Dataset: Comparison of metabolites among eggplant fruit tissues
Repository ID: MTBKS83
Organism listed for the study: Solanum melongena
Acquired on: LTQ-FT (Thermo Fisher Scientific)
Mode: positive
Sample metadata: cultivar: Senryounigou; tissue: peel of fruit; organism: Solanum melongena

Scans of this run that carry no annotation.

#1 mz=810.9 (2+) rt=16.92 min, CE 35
strong (>30%): 680.1 736.7
medium (5-30%): 665.9 666.6 681.0 722.7 727.8 737.6 788.2 793.7 1065.5 1066.5 1164.6 1165.6 1221.6 1222.7
weak (<5%): 994.4

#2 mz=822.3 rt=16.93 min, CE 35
strong (>30%): 804.3 805.4
medium (5-30%): 612.3 613.4 630.4 631.3 648.3 776.4 777.3 806.4
weak (<5%): 760.4

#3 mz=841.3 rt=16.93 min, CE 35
strong (>30%): 822.4 823.3
medium (5-30%): 824.3
weak (<5%): 804.4

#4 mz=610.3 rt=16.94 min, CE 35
strong (>30%): 397.3 448.3
medium (5-30%): 195.1 236.1 365.3 368.2 398.4 436.2 449.2 577.4 578.3
weak (<5%): 366.3 450.2

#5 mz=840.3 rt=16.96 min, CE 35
strong (>30%): 822.4
medium (5-30%): 804.4 823.4

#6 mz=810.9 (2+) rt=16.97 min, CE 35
strong (>30%): 680.1 736.6
medium (5-30%): 666.1 681.1 722.6 737.6 788.1 789.1 792.8 793.7 1065.5 1164.6 1165.6 1221.6
weak (<5%): 994.5 1066.5 1222.6

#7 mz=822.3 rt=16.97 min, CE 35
strong (>30%): 776.4 804.4 805.4
medium (5-30%): 612.3 613.3 630.4 631.3 632.4 648.4 777.3 803.3 806.3
weak (<5%): 629.3 786.4

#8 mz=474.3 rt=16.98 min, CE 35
strong (>30%): 222.1
medium (5-30%): 165.1 223.1 236.2 456.3 457.3
weak (<5%): 458.4

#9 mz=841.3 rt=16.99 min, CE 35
strong (>30%): 822.4 823.4
medium (5-30%): 824.3

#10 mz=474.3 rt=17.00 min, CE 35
strong (>30%): 222.1
medium (5-30%): 165.2 223.2 236.3 456.3 457.3 458.4
weak (<5%): 293.2

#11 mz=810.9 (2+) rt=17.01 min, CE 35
strong (>30%): 679.8 680.6 736.4 737.3
medium (5-30%): 666.1 681.4 722.7 723.5 727.7 728.7 788.0 789.1 793.1 794.0 994.5 1065.5 1066.5 1164.6 1165.6 1166.6 1221.6 1222.6
weak (<5%): 308.3 667.2 780.3 795.0 995.4

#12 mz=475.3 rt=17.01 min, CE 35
strong (>30%): 222.1
medium (5-30%): 165.2 223.2 236.3 456.3 457.3 458.3

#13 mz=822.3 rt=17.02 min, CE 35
strong (>30%): 776.3 803.5 804.4 805.4
medium (5-30%): 612.4 613.4 629.4 630.3 631.3 632.4 648.3 777.3 778.3 806.5
weak (<5%): 611.7 649.4 734.4 735.4 785.8

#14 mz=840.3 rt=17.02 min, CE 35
strong (>30%): 822.3 823.4
weak (<5%): 804.4

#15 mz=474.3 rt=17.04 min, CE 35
strong (>30%): 222.2
medium (5-30%): 165.2 223.1 236.2 456.2 457.3 458.3

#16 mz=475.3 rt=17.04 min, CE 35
strong (>30%): 222.1
medium (5-30%): 165.1 223.2 236.3 456.3 457.3 458.2

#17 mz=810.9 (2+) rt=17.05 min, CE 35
strong (>30%): 680.1 736.6
medium (5-30%): 666.1 667.0 680.9 722.5 723.2 728.2 737.5 788.2 789.1 793.1 994.6 1065.5 1164.6 1165.6 1221.6 1222.7
weak (<5%): 681.5 1066.5 1166.7

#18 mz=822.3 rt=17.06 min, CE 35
strong (>30%): 776.3 804.3 805.3
medium (5-30%): 612.3 613.4 630.4 631.3 632.5 648.3 777.4 778.4 787.3 803.2 806.4
weak (<5%): 629.3 735.5

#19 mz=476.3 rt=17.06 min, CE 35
strong (>30%): 222.2
medium (5-30%): 165.0 223.2 236.2 456.5 457.3 458.3

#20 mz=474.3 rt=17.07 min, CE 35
strong (>30%): 222.2
medium (5-30%): 165.1 223.2 236.3 456.3 457.3
weak (<5%): 458.4

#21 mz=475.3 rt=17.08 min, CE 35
strong (>30%): 222.1
medium (5-30%): 165.2 223.2 236.1 456.4 457.3

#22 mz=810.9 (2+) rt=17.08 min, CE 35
strong (>30%): 680.1 736.6
medium (5-30%): 666.1 680.9 722.6 737.6 787.8 788.6 793.2 1065.5 1164.5 1165.6 1221.6
weak (<5%): 1166.6 1222.7

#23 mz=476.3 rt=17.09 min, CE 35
strong (>30%): 222.1
medium (5-30%): 165.1 223.1 236.2 456.5 457.4 458.3

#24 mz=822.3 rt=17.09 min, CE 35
strong (>30%): 776.3 804.3 805.3
medium (5-30%): 612.3 613.3 630.3 631.4 632.4 648.3 777.4 787.4 803.3 806.4
weak (<5%): 778.4 786.4

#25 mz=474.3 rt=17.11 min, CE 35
strong (>30%): 222.2
medium (5-30%): 165.1 223.1 236.1 456.3 457.3 458.3

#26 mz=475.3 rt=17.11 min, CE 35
strong (>30%): 222.1
medium (5-30%): 165.0 223.1 236.2 456.3 457.3 458.4

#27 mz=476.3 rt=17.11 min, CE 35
strong (>30%): 222.2
medium (5-30%): 165.2 223.2 236.2 456.4 457.3 458.3

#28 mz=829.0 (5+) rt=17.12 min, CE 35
strong (>30%): 976.1 1003.3 1007.9
medium (5-30%): 800.7 803.1 806.2 947.0 947.8 951.8 964.6 970.7 971.5 972.4 974.5 975.4 976.8 978.8 979.6 996.7 999.0 1000.2 1004.3 1007.2 1008.7 1256.7 1261.8 1262.4 1263.1

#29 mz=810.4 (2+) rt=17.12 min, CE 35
strong (>30%): 680.1 736.4 737.1
medium (5-30%): 666.1 667.1 681.1 722.7 727.5 728.3 788.1 789.0 792.9 793.7 994.5 1065.4 1066.6 1164.6 1165.6 1166.7 1221.6 1222.7
weak (<5%): 308.2 995.5 1223.6

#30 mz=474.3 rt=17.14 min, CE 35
strong (>30%): 222.2
medium (5-30%): 165.1 223.2 236.3 456.3 457.3 458.4

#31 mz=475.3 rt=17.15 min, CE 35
strong (>30%): 222.1
medium (5-30%): 165.1 223.1 236.2 456.3 457.3
weak (<5%): 458.4

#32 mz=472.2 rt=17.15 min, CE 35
strong (>30%): 222.1
medium (5-30%): 223.2
weak (<5%): 165.2 401.3

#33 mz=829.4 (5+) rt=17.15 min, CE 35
strong (>30%): 806.4 947.1 976.2 1003.4 1007.3 1008.1 1262.4
medium (5-30%): 801.4 802.6 805.7 918.3 939.0 939.9 942.8 947.9 950.7 970.9 971.8 974.8 975.6 977.2 979.0 999.0 1004.3 1251.0 1256.6 1263.4 1300.4

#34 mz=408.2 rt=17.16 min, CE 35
strong (>30%): 262.1 279.1
medium (5-30%): 162.0 259.1 263.1 280.2 333.2

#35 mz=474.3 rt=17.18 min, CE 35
strong (>30%): 222.1
medium (5-30%): 165.1 223.1 236.2 456.3 457.3
weak (<5%): 458.4

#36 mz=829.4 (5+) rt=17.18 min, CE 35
strong (>30%): 806.3 947.1 976.1 1003.3 1007.7 1008.6
medium (5-30%): 800.9 802.8 942.6 948.0 952.0 966.9 970.9 971.5 972.5 974.6 975.4 977.0 979.1 979.9 996.3 998.4 999.0 1000.0 1004.2 1256.0 1262.6 1263.2

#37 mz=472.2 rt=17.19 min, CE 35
strong (>30%): 222.2
medium (5-30%): 165.1 223.3
weak (<5%): 455.4

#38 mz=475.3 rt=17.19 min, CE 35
strong (>30%): 222.2
medium (5-30%): 165.1 223.1 236.1 456.2 457.3
weak (<5%): 458.4

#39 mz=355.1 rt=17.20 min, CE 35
strong (>30%): 163.0

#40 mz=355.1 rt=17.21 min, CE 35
strong (>30%): 163.1

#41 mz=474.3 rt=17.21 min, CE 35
strong (>30%): 222.2
medium (5-30%): 165.1 223.2 236.1 456.3 457.3
weak (<5%): 458.4

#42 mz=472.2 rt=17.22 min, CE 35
strong (>30%): 222.1
medium (5-30%): 165.1 223.2 383.2 401.1 453.2 454.3 455.3
weak (<5%): 456.3 461.6

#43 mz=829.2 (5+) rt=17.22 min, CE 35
strong (>30%): 975.9 1002.9 1007.5 1008.4
medium (5-30%): 510.9 737.8 738.5 799.3 803.0 806.5 946.6 947.4 948.2 950.5 968.0 970.9 971.8 972.5 976.7 978.8 1003.8 1009.2 1011.6 1224.2 1256.9 1262.2 1263.3 1305.2

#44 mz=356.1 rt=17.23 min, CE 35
strong (>30%): 163.0
medium (5-30%): 164.0

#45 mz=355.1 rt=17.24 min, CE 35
strong (>30%): 163.0

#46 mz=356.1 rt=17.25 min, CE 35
strong (>30%): 163.0
medium (5-30%): 164.1

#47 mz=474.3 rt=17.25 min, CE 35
strong (>30%): 222.1
medium (5-30%): 165.1 223.2 236.1 454.4 455.3 456.3 457.3

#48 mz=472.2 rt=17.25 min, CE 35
strong (>30%): 222.1 454.3 455.3
medium (5-30%): 165.2 223.2 310.4 382.3 383.3 384.3 397.2 401.3 452.5 453.4 456.2 461.6
weak (<5%): 220.1 402.3

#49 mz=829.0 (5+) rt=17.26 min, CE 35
strong (>30%): 738.0 946.9 971.2 975.8 976.5 1003.4 1007.6 1008.4
medium (5-30%): 738.7 802.8 805.9 806.6 811.4 815.3 943.0 947.7 972.2 979.1 979.9 996.3 999.0 1000.9 1004.2 1009.2 1256.2 1262.1 1262.7 1305.0

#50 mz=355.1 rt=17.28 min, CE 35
strong (>30%): 163.0

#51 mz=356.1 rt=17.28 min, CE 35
strong (>30%): 163.0
medium (5-30%): 164.1
